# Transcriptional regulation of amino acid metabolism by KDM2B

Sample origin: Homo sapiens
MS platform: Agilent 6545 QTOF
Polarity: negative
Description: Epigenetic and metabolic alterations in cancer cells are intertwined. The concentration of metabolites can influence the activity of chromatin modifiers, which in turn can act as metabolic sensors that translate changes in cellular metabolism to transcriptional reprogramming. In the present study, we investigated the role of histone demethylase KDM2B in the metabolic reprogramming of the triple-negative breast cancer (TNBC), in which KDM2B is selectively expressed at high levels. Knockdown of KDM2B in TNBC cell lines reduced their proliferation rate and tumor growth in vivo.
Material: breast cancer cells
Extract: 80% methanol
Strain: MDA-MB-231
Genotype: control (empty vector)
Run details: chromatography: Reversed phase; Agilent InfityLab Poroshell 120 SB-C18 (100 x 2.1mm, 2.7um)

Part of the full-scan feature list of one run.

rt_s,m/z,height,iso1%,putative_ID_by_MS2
322,279.0987,5.9e5,14,Asp-Phe; C13H16N2O5 [M-H]-
323,190.0537,4.1e6,7,
330,375.1708,7.1e5,17,C15H27N4O5S-
332,144.0654,4.6e5,-,
334,261.1279,4.6e5,-,
335,229.1555,2.1e6,12,C11H21N2O3-
335,176.0378,2.0e6,-,
338,259.1302,8.4e5,-,
339,342.0879,3.4e6,12,
339,332.0594,7.2e5,10,
339,134.0459,4.3e5,-,
340,144.0654,4.2e5,-,
348,129.0545,2.5e7,7,
351,333.0921,4.1e5,18,
355,259.1302,1.1e6,13,
361,525.1659,3.9e5,24,
362,178.0500,1.8e6,10,
371,165.0181,5.5e5,9,
371,252.0880,5.1e5,12,N-Lactoyl-tyrosine (N-Lac-Tyr); C12H15NO5 [M-H]-
373,129.0545,2.5e7,7,
374,651.2930,4.6e5,66,
375,293.1149,3.9e5,14,
380,440.1332,2.4e6,20,
380,219.5621,6.2e5,19,
380,407.1934,4.1e5,21,C19H27N4O6-
384,263.1406,1.2e6,16,
385,232.1189,5.2e6,10,C10H18NO5-
385,278.1245,2.0e6,13,C11H20NO7-
385,268.0956,1.2e6,10,
385,146.0811,9.8e5,-,
390,121.0282,6.4e5,8,
401,192.0657,3.2e6,11,
401,96.9587,5.7e5,-,
404,188.0920,8.2e5,-,
404,243.1712,7.4e5,12,
406,187.0061,4.6e5,-,
407,159.0654,4.0e5,8,
408,327.1360,1.6e6,21,
417,455.0978,8.0e5,18,flavin mononucleotide; C17H21N4O9P [M-H]-
428,243.1712,3.0e6,12,
